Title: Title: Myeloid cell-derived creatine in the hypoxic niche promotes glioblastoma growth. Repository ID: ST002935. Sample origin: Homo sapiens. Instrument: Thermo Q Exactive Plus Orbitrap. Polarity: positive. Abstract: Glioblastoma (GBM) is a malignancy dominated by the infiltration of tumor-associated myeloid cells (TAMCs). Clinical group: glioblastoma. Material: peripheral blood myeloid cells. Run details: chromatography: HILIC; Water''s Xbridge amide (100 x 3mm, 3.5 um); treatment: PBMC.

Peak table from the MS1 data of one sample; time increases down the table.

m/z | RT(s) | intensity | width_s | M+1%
354.686 | 456 | 1.4e4 | 18 | -
422.657 | 456 | 1.3e4 | 30 | -
114.893 | 458 | 1.7e5 | 76 | -
170.854 | 458 | 1.0e5 | 70 | -
228.813 | 458 | 7.5e4 | 68 | -
244.787 | 458 | 7.2e4 | 64 | -
184.045 | 458 | 5.4e4 | 88 | -
320.716 | 458 | 4.0e4 | 24 | -
248.781 | 458 | 3.9e4 | 58 | -
181.097 | 458 | 3.0e4 | 56 | -
318.719 | 458 | 3.0e4 | 66 | -
182.092 | 458 | 2.6e4 | 38 | -
184.181 | 458 | 2.4e4 | 32 | -
139.945 | 458 | 2.4e4 | 46 | -
216.833 | 458 | 2.4e4 | 26 | -
122.924 | 458 | 2.4e4 | 24 | -
138.906 | 458 | 2.3e4 | 38 | -
158.996 | 458 | 2.2e4 | 48 | -
287.252 | 458 | 1.9e4 | 30 | -
165.102 | 458 | 1.9e4 | 34 | -
159.092 | 458 | 1.6e4 | 14 | -
74.060 | 460 | 2.9e5 | 110 | 5
102.055 | 460 | 1.6e5 | 219 | -
142.086 | 460 | 5.1e4 | 74 | -
116.891 | 460 | 4.5e4 | 16 | -
262.758 | 460 | 3.5e4 | 62 | -
362.701 | 460 | 3.5e4 | 50 | -
364.698 | 460 | 3.2e4 | 64 | -
523.444 | 460 | 2.6e4 | 16 | -
454.604 | 460 | 2.6e4 | 16 | -
288.768 | 460 | 2.5e4 | 26 | -
209.128 | 460 | 2.3e4 | 16 | -
174.160 | 460 | 2.2e4 | 26 | -
271.893 | 460 | 2.2e4 | 42 | -
158.922 | 460 | 2.0e4 | 18 | -
83.040 | 460 | 1.5e4 | 46 | -
177.088 | 460 | 1.4e4 | 12 | -
117.074 | 462 | 1.1e5 | 86 | 13
172.851 | 462 | 8.7e4 | 68 | -
254.961 | 462 | 4.8e4 | 56 | -
245.042 | 462 | 3.8e4 | 34 | -
322.713 | 462 | 3.8e4 | 20 | -
378.675 | 462 | 3.4e4 | 34 | -
215.931 | 462 | 3.3e4 | 32 | -
134.071 | 462 | 2.2e4 | 26 | -
394.649 | 462 | 2.0e4 | 22 | -
305.807 | 462 | 1.9e4 | 34 | -
199.958 | 462 | 1.8e4 | 18 | -
83.065 | 462 | 1.6e4 | 26 | -
77.071 | 464 | 6.0e4 | 8 | -
328.843 | 464 | 2.7e4 | 30 | -
453.209 | 464 | 2.4e4 | 30 | -
256.958 | 464 | 1.7e4 | 38 | -
161.092 | 464 | 1.5e4 | 18 | -
124.076 | 466 | 3.8e4 | 34 | -
79.042 | 466 | 2.6e4 | 56 | -
105.104 | 466 | 2.5e4 | 10 | -
360.704 | 466 | 2.2e4 | 24 | -
207.078 | 466 | 1.9e4 | 24 | -
472.601 | 466 | 1.8e4 | 24 | -
105.110 | 468 | 3.0e5 | 14 | -
234.917 | 468 | 6.1e4 | 58 | -
180.044 | 468 | 3.4e4 | 74 | -
239.977 | 468 | 3.0e4 | 22 | -
297.991 | 468 | 2.6e4 | 52 | -
128.082 | 468 | 2.2e4 | 48 | -
284.170 | 468 | 1.8e4 | 48 | -
104.992 | 470 | 3.6e5 | 42 | -
146.019 | 470 | 3.1e5 | 56 | -
199.039 | 470 | 1.8e5 | 94 | -
225.072 | 470 | 1.6e5 | 86 | -
294.929 | 470 | 1.0e5 | 52 | -
238.987 | 470 | 6.3e4 | 74 | -
93.065 | 470 | 5.8e4 | 139 | -
197.960 | 470 | 4.7e4 | 38 | -
300.946 | 470 | 3.6e4 | 12 | -
81.042 | 470 | 3.0e4 | 52 | -
284.972 | 470 | 2.8e4 | 30 | -
196.961 | 470 | 2.3e4 | 8 | -
240.999 | 470 | 2.1e4 | 14 | -
204.016 | 470 | 2.0e4 | 22 | -
237.979 | 472 | 3.7e5 | 58 | -
218.943 | 472 | 2.2e5 | 26 | -
206.077 | 472 | 1.7e5 | 76 | -
278.956 | 472 | 1.4e5 | 52 | -
186.995 | 472 | 1.1e5 | 26 | -
196.952 | 472 | 9.9e4 | 62 | -
161.993 | 472 | 9.2e4 | 68 | -
173.165 | 472 | 6.9e4 | 16 | -
218.034 | 472 | 6.7e4 | 86 | -
254.911 | 472 | 4.9e4 | 38 | -
304.008 | 472 | 4.2e4 | 26 | -
360.958 | 472 | 4.1e4 | 14 | -
319.982 | 472 | 3.6e4 | 32 | -
98.975 | 472 | 3.6e4 | 18 | -
376.931 | 472 | 3.4e4 | 16 | -
358.681 | 472 | 2.2e4 | 36 | -
178.123 | 472 | 2.2e4 | 16 | -
230.867 | 472 | 2.2e4 | 16 | -
379.993 | 472 | 1.8e4 | 18 | -
